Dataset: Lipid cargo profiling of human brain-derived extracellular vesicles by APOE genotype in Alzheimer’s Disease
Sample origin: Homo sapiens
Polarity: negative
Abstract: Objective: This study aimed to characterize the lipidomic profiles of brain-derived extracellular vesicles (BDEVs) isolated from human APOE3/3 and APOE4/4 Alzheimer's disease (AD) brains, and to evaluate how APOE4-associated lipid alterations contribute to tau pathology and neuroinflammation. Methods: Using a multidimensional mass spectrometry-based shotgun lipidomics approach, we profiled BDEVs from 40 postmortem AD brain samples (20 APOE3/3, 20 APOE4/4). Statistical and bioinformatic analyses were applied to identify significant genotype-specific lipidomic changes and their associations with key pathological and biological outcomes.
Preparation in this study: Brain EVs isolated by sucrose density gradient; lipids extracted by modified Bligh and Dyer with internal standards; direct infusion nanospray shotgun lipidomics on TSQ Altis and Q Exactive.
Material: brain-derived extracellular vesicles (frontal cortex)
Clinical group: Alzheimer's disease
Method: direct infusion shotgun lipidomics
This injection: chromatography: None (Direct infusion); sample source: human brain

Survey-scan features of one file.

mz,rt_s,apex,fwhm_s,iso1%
644.961,2,2.0e5,8,-
559.954,2,1.4e5,14,-
654.949,2,1.0e5,12,-
820.935,2,8.2e4,5,-
942.928,2,1.0e5,3,-
851.565,2,9.5e4,13,-
611.097,3,2.4e5,6,-
610.959,3,2.1e5,13,-
890.687,3,1.2e5,27,-
827.521,3,8.8e4,6,-
576.956,4,2.2e5,37,-
879.671,4,1.1e5,39,-
830.594,4,1.0e5,3,-
764.538,4,9.5e4,13,-
601.499,4,9.4e4,26,-
872.532,4,7.8e4,6,-
692.962,4,7.8e4,11,-
660.956,4,1.8e5,10,-
846.623,4,1.3e5,32,-
934.540,4,1.1e5,19,-
807.504,4,9.0e4,23,-
859.630,4,9.0e4,4,-
793.560,4,8.0e4,5,-
659.540,5,9.9e4,44,-
850.524,6,9.1e4,4,-
788.583,6,8.7e4,8,-
599.321,7,8.2e4,24,-
604.517,7,8.1e4,15,-
949.530,7,7.9e4,9,-
853.510,8,1.2e5,21,-
818.550,8,1.0e5,14,-
756.556,8,8.6e4,6,-
796.563,9,1.6e5,4,-
866.659,9,1.4e5,14,-
643.555,9,8.1e4,13,-
850.649,9,1.6e5,12,-
823.532,10,1.0e5,39,-
796.516,10,9.5e4,9,-
585.435,10,8.7e4,15,-
847.627,10,8.3e4,31,-
917.541,10,8.1e4,24,-
769.504,10,8.0e4,8,-
916.620,10,7.8e4,12,-
890.671,11,7.8e4,7,-
752.502,12,1.1e5,48,-
832.515,12,1.0e5,25,-
589.498,12,1.0e5,83,-
846.505,12,8.1e4,13,-
931.639,12,8.0e4,13,-
737.997,13,7.9e4,5,-
821.518,13,1.0e5,20,-
819.519,14,9.6e4,14,-
739.005,15,9.0e4,24,-
773.554,15,8.2e4,12,-
830.593,16,8.0e4,15,-
748.502,19,8.4e4,14,-
808.528,19,1.0e5,35,-
674.268,19,9.0e4,31,-
919.676,19,8.9e4,25,-
585.435,20,7.7e4,14,-
854.522,21,1.0e5,13,-
792.938,21,9.5e4,16,-
818.629,23,1.3e5,80,-
721.504,23,8.4e4,4,-
698.604,23,8.0e4,12,-
931.639,24,9.2e4,13,-
558.333,25,8.7e4,57,-
728.526,25,7.8e4,8,-
798.530,26,1.3e5,39,-
657.580,26,9.4e4,21,-
769.518,26,8.8e4,4,-
781.537,26,8.5e4,6,-
781.573,26,7.9e4,23,-
585.399,27,8.1e4,49,-
821.632,27,1.5e5,40,-
642.965,27,8.7e4,21,-
604.516,27,8.4e4,23,-
846.505,28,1.3e5,13,-
854.502,28,1.1e5,7,-
890.670,28,1.0e5,35,-
853.510,28,9.9e4,29,-
832.609,28,9.2e4,42,-
790.597,28,7.9e4,18,-
876.590,28,8.5e4,16,-
778.561,28,7.7e4,6,-
788.583,30,8.0e4,12,-
848.654,30,2.5e5,29,-
796.563,30,1.7e5,3,-
806.533,30,1.2e5,9,68
845.539,30,1.1e5,5,-
556.305,30,9.0e4,41,-
601.499,30,7.9e4,8,-
988.846,31,8.9e4,31,-
737.997,33,9.4e4,4,-
818.550,34,9.5e4,19,-
781.573,34,8.1e4,7,-
845.612,34,8.0e4,16,-
860.675,35,1.2e5,9,-
626.529,35,8.3e4,33,-
807.503,35,8.3e4,39,-
890.602,36,1.0e5,3,-
916.620,36,9.9e4,24,-
886.655,36,8.5e4,29,-
643.555,36,8.2e4,9,-
814.598,37,9.2e4,37,-
751.529,37,8.0e4,37,-
845.538,37,9.3e4,7,-
788.582,38,8.2e4,4,-
576.973,39,8.3e4,29,-
824.663,42,8.6e4,12,-
829.580,42,7.7e4,18,-
659.948,44,9.1e4,35,-
917.541,44,8.3e4,15,-
821.536,44,7.8e4,7,-
599.321,44,8.4e4,4,-
792.938,48,9.4e4,17,-
764.538,48,8.9e4,35,-
811.569,49,1.2e5,59,-
859.629,49,8.5e4,42,-
595.441,50,8.4e4,9,-
742.959,50,7.9e4,21,-
604.516,50,8.0e4,13,-
874.583,51,8.5e4,15,-
931.639,51,7.9e4,8,-
818.550,51,9.1e4,10,-
854.522,52,8.3e4,5,-
592.950,52,8.6e4,17,-
779.521,53,9.6e4,31,-
848.596,54,8.1e4,6,-
859.535,55,1.2e5,21,-
832.609,55,8.0e4,14,-
806.533,56,1.6e5,31,-
826.490,56,1.1e5,127,-
788.582,56,9.2e4,9,-
790.597,56,7.8e4,29,-
805.544,56,8.9e4,16,-
565.334,56,8.7e4,43,-
599.321,56,8.4e4,30,-
728.514,60,9.9e4,8,-
781.574,60,8.2e4,8,-
823.532,60,9.7e4,24,-
657.579,60,8.8e4,29,-
772.519,62,9.7e4,8,-
848.654,63,1.5e5,12,-
784.510,63,8.5e4,18,-
788.583,64,8.0e4,6,-
763.553,66,2.3e5,50,-
658.527,66,1.7e5,72,-
800.510,66,1.2e5,34,-
949.530,66,1.1e5,23,-
880.499,66,1.1e5,130,-
781.537,66,1.0e5,83,-
872.641,66,1.0e5,13,-
788.507,66,1.0e5,4,-
818.549,66,9.4e4,9,-
975.785,66,9.2e4,30,-
832.515,66,9.2e4,48,-
818.490,66,9.2e4,8,-
851.659,66,9.0e4,9,-
622.373,66,8.9e4,57,-
631.509,66,8.6e4,37,-
900.526,66,8.6e4,55,-
830.555,66,8.6e4,5,-
891.671,66,8.4e4,8,-
721.504,66,8.3e4,5,-
851.564,66,8.1e4,60,-
917.541,66,8.1e4,19,-
850.525,66,8.0e4,13,-
877.656,66,7.8e4,14,-
804.517,66,7.7e4,5,-
728.526,66,7.7e4,9,-
773.554,66,9.9e4,68,-
934.540,66,9.4e4,52,-
893.539,66,9.3e4,65,-
784.514,66,8.5e4,12,-
556.305,66,8.2e4,20,-
742.941,66,8.1e4,7,-
872.843,66,8.0e4,25,-
812.509,66,7.9e4,36,-
807.536,66,7.8e4,8,-
769.504,66,7.8e4,20,-
890.671,67,1.1e5,18,-
609.950,69,1.2e5,3,-
757.503,69,9.5e4,20,-
805.544,69,8.6e4,3,-
904.950,69,7.9e4,9,-
737.997,69,9.1e4,10,-
788.583,69,8.6e4,8,-
724.989,70,1.2e5,16,-
604.516,71,8.1e4,12,-
916.521,71,8.7e4,11,-
556.305,71,8.0e4,12,-
876.590,72,9.7e4,27,-
739.005,72,9.5e4,81,-
562.315,72,8.4e4,91,-
817.505,72,8.3e4,17,-
711.480,72,7.9e4,12,-
670.592,73,1.4e5,16,-
835.647,73,1.0e5,93,-
870.624,73,8.8e4,64,-
804.956,73,8.5e4,9,-
737.494,74,9.1e4,30,-
807.537,74,8.5e4,10,-
869.612,74,8.0e4,44,-
660.554,76,8.1e4,23,-
821.536,76,8.4e4,9,-
872.640,77,7.8e4,20,-
793.559,77,9.1e4,23,-
626.529,77,9.0e4,42,-
837.624,78,1.2e5,112,-
807.504,78,9.5e4,32,-
752.501,78,1.2e5,22,-
838.596,78,1.1e5,32,-
788.582,78,1.0e5,4,-
872.567,78,9.4e4,19,-
779.521,78,9.1e4,22,-
756.556,78,7.8e4,5,-
848.654,79,1.7e5,9,-
727.529,79,1.1e5,29,-
808.528,79,9.8e4,15,-
886.655,79,8.5e4,8,-
904.950,79,8.5e4,15,-
875.678,79,2.3e5,16,-
680.576,79,1.5e5,54,-
710.623,79,1.4e5,39,-
826.561,79,1.4e5,11,-
830.630,79,1.4e5,5,-
814.598,79,1.3e5,20,-
795.598,79,1.3e5,39,-
752.561,79,1.2e5,43,-
840.534,79,1.2e5,44,-
919.676,79,1.1e5,42,-
657.579,79,1.1e5,41,-
819.520,79,1.1e5,101,-
790.597,79,1.1e5,6,-
876.590,79,1.1e5,4,-
756.519,79,1.1e5,76,-
796.515,79,1.1e5,57,-
723.498,79,1.1e5,61,-
830.593,79,1.0e5,50,-
851.660,79,1.0e5,6,-
891.671,79,1.0e5,9,-
821.518,79,9.9e4,64,-
931.639,79,9.8e4,15,-
847.627,79,9.7e4,8,-
881.521,79,9.4e4,52,-
916.620,79,9.0e4,23,-
804.517,79,8.2e4,8,-
769.572,79,8.2e4,4,-
585.435,79,8.0e4,15,-
827.521,79,7.8e4,16,-
823.566,79,7.7e4,6,-
845.568,82,1.2e5,65,-
740.501,83,2.4e5,41,-
697.611,83,1.5e5,31,-
574.479,83,1.4e5,21,-
729.545,83,1.1e5,82,-
833.649,83,1.1e5,49,-
788.582,83,8.2e4,4,-
877.656,83,8.1e4,14,-
744.955,83,7.8e4,28,-
748.501,83,1.2e5,47,-
781.574,83,8.8e4,16,-
592.362,83,8.0e4,53,-
768.958,83,7.7e4,10,-
975.784,86,9.1e4,7,-
594.342,87,8.0e4,5,-
764.538,89,9.1e4,30,-
917.541,89,8.3e4,25,-
556.305,89,9.3e4,7,-
728.526,89,7.9e4,5,-
919.676,90,1.2e5,14,-
818.533,90,1.2e5,40,-
601.499,90,9.7e4,71,-
599.529,90,9.2e4,14,-
781.573,90,8.7e4,6,-
784.510,90,8.5e4,22,-
737.511,90,8.3e4,9,-
788.582,90,7.8e4,8,-
931.638,90,7.7e4,6,-
757.503,90,9.0e4,28,-
916.620,91,8.0e4,8,-
698.604,91,8.1e4,4,-
934.944,92,1.2e5,48,-
625.945,92,9.6e4,7,-
891.671,92,7.9e4,4,-
804.956,93,7.8e4,17,-
848.654,93,2.2e5,18,-
850.650,93,2.2e5,32,-
890.686,93,1.2e5,52,-
904.951,93,9.0e4,28,-
920.925,93,8.5e4,5,-
794.951,94,9.1e4,66,-
754.942,94,1.1e5,13,-
909.642,95,9.4e4,14,-
807.537,95,9.2e4,4,-
654.560,95,1.1e5,53,-
768.958,97,1.1e5,28,-
859.629,97,8.4e4,9,-
779.521,98,8.7e4,10,-
765.526,98,8.7e4,25,-
737.511,98,8.5e4,6,-
565.334,99,7.7e4,18,-
822.563,100,1.6e5,25,-
749.533,100,1.6e5,30,-
742.498,100,9.7e4,17,-
784.511,100,8.9e4,8,-
829.581,100,8.7e4,26,-
856.644,100,8.2e4,3,-
769.572,100,8.1e4,6,-
698.604,100,7.7e4,9,-
780.570,100,1.7e5,16,-
795.519,100,1.1e5,25,-
728.526,100,1.0e5,14,-
660.554,100,9.6e4,22,-
832.609,100,9.0e4,35,-
916.619,100,8.9e4,6,-
854.503,100,7.9e4,7,-
739.534,101,1.4e5,50,-
838.596,101,1.1e5,51,-
818.550,101,1.1e5,17,-
782.569,101,9.6e4,115,-
879.671,101,8.2e4,10,-
664.349,101,8.0e4,9,-
919.677,101,8.9e4,4,-
807.537,101,8.5e4,4,-
643.555,102,1.2e5,38,-
782.533,102,1.2e5,35,-
780.517,102,9.9e4,122,-
784.511,102,8.5e4,25,-
788.582,102,8.4e4,4,-
874.675,102,1.1e5,47,-
821.535,102,8.9e4,4,-
808.528,103,7.9e4,9,-
804.540,104,1.6e5,5,60
847.627,104,9.9e4,4,-
721.504,104,9.0e4,10,-
804.956,104,8.7e4,8,-
828.540,104,8.3e4,3,-
779.521,104,8.2e4,3,-
859.535,104,1.2e5,36,-
694.475,104,1.2e5,105,-
898.509,104,1.1e5,74,-
827.564,104,9.5e4,51,-
812.509,104,9.1e4,4,-
975.784,104,9.0e4,29,-
788.583,104,8.9e4,8,-
631.509,104,8.9e4,2,-
778.539,104,8.4e4,12,-
807.504,104,8.3e4,20,-
949.530,104,7.9e4,14,-
744.520,105,1.4e5,81,-
808.512,105,1.1e5,89,-
773.554,105,1.1e5,8,-
845.612,105,9.4e4,54,-
599.321,105,9.0e4,26,-
709.442,105,8.2e4,18,-
769.504,105,8.2e4,8,-
751.529,105,1.0e5,50,-
752.501,105,9.5e4,27,-
711.479,105,8.0e4,5,-
594.964,107,8.5e4,17,-
845.538,108,1.0e5,35,-
934.540,109,9.8e4,40,-
794.951,109,8.6e4,12,-
711.981,110,8.7e4,10,-
832.610,110,8.3e4,3,-
793.559,110,7.7e4,13,-
901.547,110,8.6e4,4,-
827.564,110,8.2e4,3,-
893.540,110,8.0e4,5,-
674.268,111,1.1e5,75,-
791.541,111,9.9e4,7,-
832.515,111,9.6e4,27,-
794.568,111,1.1e5,20,-
594.342,113,8.8e4,18,-
737.494,113,9.5e4,33,-
991.918,113,8.4e4,8,-
596.358,114,9.2e4,38,-
699.981,114,8.7e4,5,82
624.955,115,8.1e4,6,-
936.844,117,1.0e5,76,-
756.519,117,8.0e4,16,-
558.956,117,8.0e4,3,-
848.654,117,1.7e5,13,-
737.510,117,8.1e4,9,-
826.435,118,1.0e5,9,-
814.598,118,9.5e4,18,-
835.647,118,8.4e4,7,-
651.477,118,1.3e5,8,-
919.676,118,1.2e5,20,-
681.504,118,1.2e5,20,-
876.652,118,1.2e5,10,-
755.543,118,1.2e5,69,-
627.477,118,1.1e5,63,-
742.498,118,8.1e4,9,-
698.605,118,8.0e4,5,-
846.505,118,7.9e4,4,-
860.675,119,1.2e5,12,-
659.539,119,1.1e5,45,-
